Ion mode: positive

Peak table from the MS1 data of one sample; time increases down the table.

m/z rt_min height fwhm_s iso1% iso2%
145.017 1.40 2.3e1 6 - -
102.058 1.40 1.5e1 5 - -
189.034 1.40 1.5e1 6 - -
175.020 1.42 3.1e1 7 - -
269.962 1.42 2.6e1 4 - -
175.025 1.43 3.4e1 6 - -
401.931 1.43 2.3e1 4 - -
419.933 1.44 5.2e1 4 - -
348.055 1.45 8.1e1 6 - -
104.060 1.45 3.7e1 7 - -
453.951 1.45 1.9e1 3 - -
134.044 1.45 1.8e1 5 - -
102.063 1.45 1.7e1 4 - -
141.963 1.45 2.3e1 7 - -
158.959 1.46 1.4e1 7 - -
405.966 1.48 7.8e1 3 - -
222.055 1.48 6.8e1 4 - -
243.989 1.48 3.4e1 5 - -
125.027 1.49 8.0e1 5 - -
143.035 1.49 7.8e1 5 - -
452.964 1.49 4.0e1 3 - -
243.981 1.49 3.0e1 5 - -
244.991 1.49 3.0e1 7 - -
141.021 1.50 7.9e1 5 - -
143.037 1.50 6.8e1 7 - -
247.124 1.50 4.8e1 5 - -
277.026 1.50 3.5e1 2 - -
148.065 1.50 3.4e1 7 - -
170.023 1.50 3.2e1 3 - -
391.964 1.50 2.9e1 7 - -
451.965 1.50 2.7e1 3 - -
314.971 1.51 1.5e1 4 - -
442.959 1.51 4.1e1 4 - -
166.065 1.51 2.6e1 3 - -
215.013 1.52 7.6e1 4 - -
147.031 1.52 6.7e1 5 - -
475.902 1.52 1.4e1 3 - -
381.060 1.53 5.7e1 10 - -
287.962 1.53 2.6e1 7 - -
674.118 1.53 1.7e1 3 - -
